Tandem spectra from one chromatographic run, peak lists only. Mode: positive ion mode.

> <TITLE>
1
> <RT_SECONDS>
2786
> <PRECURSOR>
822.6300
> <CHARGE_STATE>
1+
ProductMz	Abundance
184.0244	100
185.0014	5
186.0266	1
508.4807	1
549.5239	1
551.4885	2
637.6273	4
639.5529	5
653.6896	2
680.6460	1
681.5881	10
763.5510	19
764.6165	3
804.8504	1

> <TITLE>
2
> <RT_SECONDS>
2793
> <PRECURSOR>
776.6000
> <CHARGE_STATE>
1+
ProductMz	Abundance
184.0181	100
185.0224	28
186.0130	9
364.2284	2
385.2367	5
387.2652	17
390.2614	44
391.2260	2
392.2827	13
416.2997	1
418.3366	4
577.5912	2
591.5362	4
635.6213	3
758.5723	10

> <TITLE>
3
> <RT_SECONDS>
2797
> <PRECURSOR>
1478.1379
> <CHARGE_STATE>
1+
ProductMz	Abundance
478.3872	1
692.6266	1
718.5856	87
719.7953	1
720.6899	1
732.6124	17
733.6043	3
734.6024	18
744.6539	19
745.7722	3
746.6683	2
748.6638	3
758.6993	4
759.5888	2
760.6052	100
761.5307	2
774.6263	17
786.7717	1
803.7159	1
845.7823	2
901.7736	3
917.7911	2
927.7466	2
943.6199	9
1419.1187	9

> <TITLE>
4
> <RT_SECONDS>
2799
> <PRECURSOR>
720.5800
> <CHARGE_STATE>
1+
ProductMz	Abundance
183.9870	100
184.9916	19
185.9921	8
280.2361	2
478.4152	1
479.3233	3
480.3275	3
482.4092	1
577.5209	2
578.5690	2
579.5250	18

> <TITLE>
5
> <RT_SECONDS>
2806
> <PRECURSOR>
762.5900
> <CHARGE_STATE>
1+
ProductMz	Abundance
184.0192	100
185.0036	29
186.0051	10
378.2588	3
385.2657	1
577.5302	2

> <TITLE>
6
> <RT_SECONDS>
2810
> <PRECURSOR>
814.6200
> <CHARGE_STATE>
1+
ProductMz	Abundance
184.0274	100
185.0128	22
186.0025	6
525.4059	2
529.4295	1
629.5847	20
673.5681	4
755.5599	6
771.4907	3
796.6936	1
814.6122	2

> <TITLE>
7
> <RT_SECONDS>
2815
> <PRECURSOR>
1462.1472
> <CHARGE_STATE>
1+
ProductMz	Abundance
478.4198	1
504.4236	1
718.6047	100
719.4990	1
732.6404	15
744.6211	99
745.5332	2
758.7053	13
829.7734	1
901.6617	6
927.6594	6
1403.1260	6

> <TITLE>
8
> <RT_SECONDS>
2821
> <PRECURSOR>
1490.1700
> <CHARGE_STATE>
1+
ProductMz	Abundance
504.4435	2
718.6311	4
719.6492	4
720.6741	3
730.5703	1
732.6312	2
733.6854	1
744.6145	74
745.6190	56
746.6274	100
747.6683	2
758.6381	13
759.6257	9
760.7212	16
770.6854	3
771.6168	5
772.6841	6
774.7357	1
786.7559	2
831.7151	1
927.6665	6
928.7340	3
929.6946	7
1431.1102	7

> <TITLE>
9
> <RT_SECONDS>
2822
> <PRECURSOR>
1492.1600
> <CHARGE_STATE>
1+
ProductMz	Abundance
706.6456	4
718.5828	87
719.3341	3
732.6648	35
733.5090	2
734.6681	2
744.6310	34
745.6206	18
746.6322	49
747.6534	27
748.6261	40
758.5983	7
759.5861	6
760.6216	29
761.7424	4
762.7350	5
774.6176	100
775.5023	3
786.7399	3
788.1731	2
788.7767	11
901.6793	4
928.8938	3
929.8184	3
930.7578	2
931.7803	4
957.7472	6
1433.1617	13

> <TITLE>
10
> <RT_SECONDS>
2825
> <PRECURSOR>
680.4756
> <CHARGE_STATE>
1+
ProductMz	Abundance
160.1989	1
184.1014	6
185.2122	1
186.0181	1
262.2971	2
269.8968	1
324.3458	3
331.2820	5
343.3307	1
394.3465	2
469.3772	2
502.5177	1
535.7145	3
557.6630	5
567.1126	2
568.3977	9
610.6217	2
617.7159	1
620.3715	2
622.6664	2
623.4476	14
624.4244	100
625.2351	2
662.5298	15
663.4539	19
664.2961	1
671.8438	1

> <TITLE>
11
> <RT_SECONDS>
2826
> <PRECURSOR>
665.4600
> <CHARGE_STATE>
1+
ProductMz	Abundance
552.3879	6
553.3542	13
607.5848	2
608.5410	26
609.4113	100
610.1743	4

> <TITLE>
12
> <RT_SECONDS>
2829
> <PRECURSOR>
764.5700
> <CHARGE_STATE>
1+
ProductMz	Abundance
183.9929	12
185.0047	4
186.0192	3
280.2563	3
359.2656	1
361.2809	2
373.2816	1
378.2647	100
379.4073	1
387.2570	43
392.2802	3
404.2856	9
406.2797	5
510.3057	1
579.5255	3
623.5211	25
705.5352	1
746.5697	17

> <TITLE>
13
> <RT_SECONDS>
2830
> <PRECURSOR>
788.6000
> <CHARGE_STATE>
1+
ProductMz	Abundance
183.9833	100
184.9750	23
185.9727	6
603.5272	14
647.5590	2
729.4285	2
745.5680	2

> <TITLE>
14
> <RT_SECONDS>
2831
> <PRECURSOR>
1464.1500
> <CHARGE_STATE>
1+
ProductMz	Abundance
718.5669	56
719.5854	26
720.5679	22
732.6091	13
733.6292	4
734.6658	2
744.5803	19
745.5834	28
746.6198	100
758.6669	2
759.6796	5
760.6910	14
761.7131	2
842.6129	1
870.7657	1
901.6486	6
902.6572	1
903.6466	2
927.7493	2
928.8633	2
929.6998	4
943.6974	2
944.6805	2
1405.1593	7

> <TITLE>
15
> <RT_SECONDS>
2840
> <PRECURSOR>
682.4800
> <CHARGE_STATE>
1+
ProductMz	Abundance
208.1586	6
245.1783	6
256.2563	6
264.2602	84
280.3339	7
283.1271	6
297.1867	7
311.3285	11
318.3004	5
325.3151	7
345.2926	35
353.2813	5
395.3370	11
427.8498	5
502.5897	100
504.3545	6
520.5256	37
536.5870	53
557.4581	7
558.4902	53
622.5438	6
625.4687	7
626.5147	24
629.5218	8
664.5792	64
665.5745	63
673.6379	64
674.4395	5

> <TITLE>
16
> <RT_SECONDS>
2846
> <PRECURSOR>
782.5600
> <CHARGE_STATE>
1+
ProductMz	Abundance
183.9964	54
184.8050	1
341.3348	1
496.3647	1
599.5103	12
627.5580	100
628.6371	1
641.5656	19
722.6521	1
723.5053	61
724.5378	1

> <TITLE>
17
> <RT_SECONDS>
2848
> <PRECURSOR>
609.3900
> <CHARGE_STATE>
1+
ProductMz	Abundance
221.0460	1
281.0381	2
355.0450	33
371.0957	2
496.2817	4
497.2896	9
551.4095	1
552.3820	22
553.3387	100
554.0094	4
577.1372	1

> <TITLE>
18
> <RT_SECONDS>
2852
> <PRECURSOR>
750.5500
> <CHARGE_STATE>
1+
ProductMz	Abundance
184.0159	11
185.1012	3
186.0360	2
292.2930	1
359.2181	12
361.2589	15
364.2301	100
365.2534	6
386.4291	2
387.2816	45
388.3502	1
390.2684	74
391.3724	1
392.2845	48
482.4172	1
510.2483	2
609.6329	13
626.6697	1
663.5928	2
732.6157	32
733.4214	2

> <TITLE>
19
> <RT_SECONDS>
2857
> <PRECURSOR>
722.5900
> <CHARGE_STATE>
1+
ProductMz	Abundance
184.0122	100
184.9943	32
185.9993	13
359.2159	3
364.1992	10
607.4455	6
663.4551	72
679.5187	1
704.4991	2
705.4748	3

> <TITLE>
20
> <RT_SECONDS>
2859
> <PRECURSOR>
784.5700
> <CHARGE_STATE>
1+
ProductMz	Abundance
184.0293	100
184.9047	5
599.5922	2
600.5408	2
601.5781	2
627.6064	1
628.6152	2
629.5665	12
643.5936	4
724.5352	10
725.5195	15

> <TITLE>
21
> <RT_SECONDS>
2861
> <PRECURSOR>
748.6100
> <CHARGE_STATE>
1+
ProductMz	Abundance
184.0452	100
185.0346	24
186.0364	10
364.2762	16
385.2833	7
607.5738	1
705.5527	2
730.6483	3

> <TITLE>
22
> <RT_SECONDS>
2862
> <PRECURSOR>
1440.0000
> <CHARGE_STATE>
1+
ProductMz	Abundance
706.6357	1
718.7044	12
719.7034	10
720.6488	100
721.6710	17
722.6974	10
732.7134	1
733.5709	4
734.7068	11
737.2670	2
746.7579	2
749.0763	2
805.8184	5
807.0824	2
903.6947	11
905.4557	2
1381.1173	3

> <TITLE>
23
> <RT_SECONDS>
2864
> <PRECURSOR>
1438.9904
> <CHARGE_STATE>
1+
ProductMz	Abundance
692.5796	7
693.7387	5
694.3866	2
705.5509	3
718.6615	35
719.6902	52
720.6344	100
721.6810	72
722.5159	2
723.9088	2
732.6882	16
733.5883	3
734.7327	8
735.6733	11
744.7753	3
746.6849	9
747.8450	9
803.5647	2
845.7054	6
884.6790	2
901.6145	3
902.6625	12
904.1080	5
904.7761	7
919.8816	1
1380.2462	19

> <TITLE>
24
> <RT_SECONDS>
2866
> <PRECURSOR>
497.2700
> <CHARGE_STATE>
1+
ProductMz	Abundance
383.3347	4
384.3083	11
385.2798	2
439.7103	57
440.3410	100
441.0904	34

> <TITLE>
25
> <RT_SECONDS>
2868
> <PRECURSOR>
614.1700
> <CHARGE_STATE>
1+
ProductMz	Abundance
221.0367	3
222.0133	2
223.0396	4
269.0581	2
281.0202	3
282.0255	2
283.0126	6
284.0016	2
285.0160	2
327.3274	2
355.0479	20
356.0452	25
357.0450	100
358.0399	49
359.0381	72
371.1634	1
372.0713	1
373.0770	6
374.0642	3
375.1228	4
493.0503	1
557.4839	2
581.1270	13
596.3448	2
597.2061	8

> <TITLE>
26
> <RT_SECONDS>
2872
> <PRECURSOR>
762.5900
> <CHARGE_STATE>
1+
ProductMz	Abundance
184.0262	100
185.0254	27
186.0500	13
378.2520	4
385.2796	1
577.5725	7

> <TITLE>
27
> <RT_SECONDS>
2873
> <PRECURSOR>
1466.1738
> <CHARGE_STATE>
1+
ProductMz	Abundance
706.6591	2
718.5969	4
719.6416	7
720.6357	90
721.7494	5
722.6916	2
732.6074	1
733.6385	2
734.6381	16
744.7308	2
745.8195	4
746.6446	100
747.6318	14
748.7054	6
760.6583	17
761.7524	2
903.7152	7
929.7103	9
1407.1642	8

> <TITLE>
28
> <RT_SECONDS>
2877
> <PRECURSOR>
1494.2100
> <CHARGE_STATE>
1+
ProductMz	Abundance
720.5651	16
721.6014	7
722.5918	4
732.5773	2
733.5403	2
734.5717	14
735.6697	2
736.6462	1
745.5786	1
746.6512	65
747.6082	100
748.6117	64
749.5132	2
760.6163	21
761.6219	18
762.6217	11
772.6277	4
773.6274	10
774.6376	17
775.6868	1
787.7197	1
788.6443	2
832.8032	1
929.7235	4
930.7211	10
931.6874	7
957.7081	2
1435.1493	10

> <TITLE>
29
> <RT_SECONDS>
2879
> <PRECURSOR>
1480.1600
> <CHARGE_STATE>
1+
ProductMz	Abundance
718.6560	3
719.6500	6
720.6030	100
721.6776	3
732.7899	2
733.6052	5
734.5915	32
735.6456	1
745.7723	1
746.6182	40
747.6281	9
748.7281	7
758.7766	1
760.6047	81
761.6105	10
762.6797	6
774.6597	17
775.7626	2
884.5880	1
903.7534	4
917.7512	3
929.7728	2
943.6194	10
1421.1376	9

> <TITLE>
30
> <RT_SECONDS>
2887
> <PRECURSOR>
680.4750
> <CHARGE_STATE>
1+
ProductMz	Abundance
175.0386	2
222.9830	3
245.1701	8
293.2268	4
352.1002	3
386.2117	2
392.2696	5
424.4323	6
526.4231	2
555.0507	11
583.5395	8
597.5075	9
602.6613	12
606.2674	4
608.6580	3
620.6403	5
623.4090	3
624.5164	36
662.4640	84
663.4933	100
664.4017	11

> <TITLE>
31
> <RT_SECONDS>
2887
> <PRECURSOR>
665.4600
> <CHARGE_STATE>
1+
ProductMz	Abundance
552.3788	6
553.3579	13
607.6378	1
608.4821	22
609.4035	100
610.1609	4

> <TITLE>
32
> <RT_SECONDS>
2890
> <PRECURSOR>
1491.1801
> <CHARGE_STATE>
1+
ProductMz	Abundance
718.6719	9
719.6920	8
720.6400	11
721.6722	11
732.6080	2
733.7314	4
744.6217	61
745.6428	64
746.6505	95
747.6461	100
748.5931	2
758.6179	13
759.7292	12
760.6810	12
761.6461	13
770.5671	11
771.6517	7
772.6490	18
773.6626	17
784.6908	2
786.7706	3
787.7318	2
869.8942	1
927.6333	6
928.7194	11
929.6752	4
930.7583	5
1432.1597	9

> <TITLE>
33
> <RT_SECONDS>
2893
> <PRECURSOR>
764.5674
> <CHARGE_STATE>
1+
ProductMz	Abundance
183.9930	25
185.0810	12
186.0784	9
186.9995	3
359.3447	5
373.2437	2
378.2613	100
379.1654	7
387.2534	44
392.2582	7
404.3298	7
406.3721	10
488.4797	1
510.4761	2
524.3607	1
565.6510	2
577.7037	2
579.6391	12
609.5768	2
623.5364	62
624.4832	1
659.6817	2
663.4500	5
694.3522	2
705.5995	2
721.5167	2
746.6183	22
756.0833	1

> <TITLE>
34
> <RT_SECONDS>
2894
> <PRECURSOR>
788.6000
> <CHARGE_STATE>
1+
ProductMz	Abundance
183.9866	100
184.9830	17
186.0024	6
603.5099	30
647.4951	2
729.5430	2
745.5322	2
788.6044	2

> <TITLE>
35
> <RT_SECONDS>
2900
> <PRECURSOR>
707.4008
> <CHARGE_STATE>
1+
ProductMz	Abundance
184.0053	100
184.9989	14
186.0072	1
266.2596	2
321.9733	15
333.3033	14
351.3251	48
441.2907	1
561.5223	1
566.5305	3
583.4933	2
587.5791	2
609.5693	2
688.6093	2
690.2751	36

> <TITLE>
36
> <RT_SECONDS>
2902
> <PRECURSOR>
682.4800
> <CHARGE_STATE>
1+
ProductMz	Abundance
264.3312	49
266.3297	9
279.2981	7
280.2992	7
283.3146	6
325.3548	6
415.3214	4
425.3615	3
441.3050	21
442.3086	21
444.4525	3
445.5325	4
502.6051	56
504.5100	7
520.5650	20
536.5245	6
544.5337	7
558.4993	5
562.5284	77
584.5823	100
625.5425	5
626.5102	11
637.5446	4
645.1198	4
664.5862	44
665.5184	62
670.6423	5
673.9278	28

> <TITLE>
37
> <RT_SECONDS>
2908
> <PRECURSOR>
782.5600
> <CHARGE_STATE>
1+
ProductMz	Abundance
184.0099	89
184.8362	2
422.3765	2
478.3972	1
496.3812	2
526.4377	2
577.6052	1
599.5110	17
627.5351	34
641.5773	25
723.5092	100
724.5311	4

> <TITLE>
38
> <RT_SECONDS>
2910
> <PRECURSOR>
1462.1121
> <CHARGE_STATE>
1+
ProductMz	Abundance
692.7239	7
703.5232	30
716.4567	18
717.6690	14
718.6279	70
719.6217	84
720.6587	8
732.6240	16
742.5912	7
743.6322	15
744.6383	68
745.6141	100
746.6871	32
747.6696	32
758.6420	12
759.7396	26
760.6559	57
761.6440	7
773.5503	14
832.9316	5
901.0656	5
902.7964	6
911.7125	5
928.8430	12
930.9373	6
941.5978	7
943.6836	75
1404.1754	16

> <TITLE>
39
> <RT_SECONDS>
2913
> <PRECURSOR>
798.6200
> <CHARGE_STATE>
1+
ProductMz	Abundance
184.0006	100
185.0002	19
186.0416	4
511.4299	1
657.5755	5
675.5275	2
738.5810	1
739.5037	4
755.5175	17

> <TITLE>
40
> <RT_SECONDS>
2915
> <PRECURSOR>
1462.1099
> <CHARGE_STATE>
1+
ProductMz	Abundance
692.5201	5
704.6436	6
706.8115	6
716.5807	40
718.5785	81
719.4357	4
720.6292	13
721.4668	3
730.5854	7
732.6954	15
742.5790	17
743.3804	5
744.6818	100
746.6692	47
758.6501	15
760.7034	4
772.7170	13
829.9624	2
831.6254	3
842.6191	3
883.7911	3
884.7111	3
899.7489	4
901.5912	7
927.8666	9
970.6282	3
1279.5234	4
1403.1992	10

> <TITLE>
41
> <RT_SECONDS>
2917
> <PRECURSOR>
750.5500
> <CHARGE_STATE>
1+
ProductMz	Abundance
184.0117	19
185.0208	7
186.0214	6
187.0378	2
266.2239	2
359.2418	9
361.2476	17
364.2455	100
365.2600	5
366.2173	3
386.2644	2
387.2855	46
390.2720	65
392.3019	35
412.2488	3
510.3742	1
609.5435	13
627.5098	1
707.5060	20
732.5468	28

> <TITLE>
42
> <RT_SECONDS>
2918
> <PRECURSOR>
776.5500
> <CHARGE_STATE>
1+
ProductMz	Abundance
184.0127	6
184.9960	2
294.2793	2
385.2831	36
387.2937	1
390.2850	4
392.2802	100
508.2695	1
591.5934	1
635.5583	3
758.5693	15

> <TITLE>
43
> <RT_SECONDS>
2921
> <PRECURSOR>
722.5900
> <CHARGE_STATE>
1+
ProductMz	Abundance
184.0057	100
185.0068	31
186.0226	12
359.2349	4
364.2464	10
607.4398	1
663.4783	23
704.4911	2
705.4883	3

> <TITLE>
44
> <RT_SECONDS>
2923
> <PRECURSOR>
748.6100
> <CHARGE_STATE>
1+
ProductMz	Abundance
184.0129	100
184.9984	29
186.0186	10
364.2509	18
385.2651	6
390.2631	1
730.5336	3

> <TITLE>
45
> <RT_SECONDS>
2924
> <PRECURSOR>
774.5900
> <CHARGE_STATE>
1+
ProductMz	Abundance
184.0132	100
184.9653	10
185.9938	3
385.2371	4
390.2404	11
414.2629	2
633.5110	4
687.5396	1
731.4775	20
732.4819	1
756.6009	1

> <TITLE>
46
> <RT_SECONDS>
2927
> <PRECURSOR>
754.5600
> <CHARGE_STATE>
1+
ProductMz	Abundance
294.3233	1
295.2838	1
361.2443	15
362.2358	26
363.2366	16
364.2339	5
365.2311	6
366.2383	3
389.2812	1
390.2949	4
391.3350	3
392.2684	63
393.2557	100
394.2497	57
394.8898	2
613.5349	57
614.1546	2
695.4812	5
711.5065	1
736.5504	32

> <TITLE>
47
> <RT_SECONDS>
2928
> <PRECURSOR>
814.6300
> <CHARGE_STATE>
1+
ProductMz	Abundance
184.0303	100
185.0266	6
185.9640	1
550.4437	2
627.7062	1
628.5958	2
629.5522	47
630.2863	2
673.6112	2
734.3687	11
751.4325	7
755.5475	3
771.5474	2
796.7588	1

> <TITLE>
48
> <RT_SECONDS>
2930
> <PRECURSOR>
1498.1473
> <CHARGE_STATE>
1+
ProductMz	Abundance
539.8160	30
676.6505	16
706.5320	17
720.7579	18
732.5098	34
734.5896	17
735.6869	50
746.7614	46
747.8182	36
748.7849	15
749.7551	29
750.8380	18
751.7729	32
754.6250	42
761.4985	21
762.6115	100
763.6254	46
766.6260	90
775.6194	73
777.0487	21
780.7523	47
791.5278	36
792.6055	21
794.7120	19
796.6242	43
979.0459	20
979.8517	19
1439.2256	51

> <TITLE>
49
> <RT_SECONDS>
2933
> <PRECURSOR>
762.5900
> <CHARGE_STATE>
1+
ProductMz	Abundance
184.0180	100
185.0098	27
186.0259	11
378.2761	3
577.5414	7

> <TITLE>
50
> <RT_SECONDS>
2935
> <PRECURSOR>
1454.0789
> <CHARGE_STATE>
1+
ProductMz	Abundance
482.3363	3
693.3957	4
694.5818	3
706.5769	7
707.6058	5
708.7488	4
719.7889	5
720.6841	100
721.7012	26
722.6921	15
732.5913	5
733.6348	3
734.6625	86
735.7579	11
736.7241	6
746.7218	14
747.7467	14
748.6974	29
752.5244	4
761.8214	5
762.6258	3
831.6234	3
845.5581	3
858.5192	5
879.6925	3
903.7861	4
904.7531	3
1395.1332	19

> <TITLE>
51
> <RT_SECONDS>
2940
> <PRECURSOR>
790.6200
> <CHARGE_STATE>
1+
ProductMz	Abundance
184.0052	100
184.9861	23
185.9902	7
385.2356	2
406.3012	6
550.3349	1
605.5397	40
649.5090	14
731.5150	3
747.4977	7
772.4679	2
790.6192	1

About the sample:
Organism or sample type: Homo sapiens
Mass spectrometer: LTQ Orbitrap Velos
Study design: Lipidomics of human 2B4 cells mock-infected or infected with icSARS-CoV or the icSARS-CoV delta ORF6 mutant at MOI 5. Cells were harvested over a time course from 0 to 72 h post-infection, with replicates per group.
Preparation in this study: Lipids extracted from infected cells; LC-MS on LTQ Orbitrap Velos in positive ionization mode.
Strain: 2B4
Dose: MOI 5
Method: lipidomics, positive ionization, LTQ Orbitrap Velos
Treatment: icSARS-CoV infection
Material: cells
Time: 0 h post-infection
Title: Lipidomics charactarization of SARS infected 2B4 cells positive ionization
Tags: proteomics
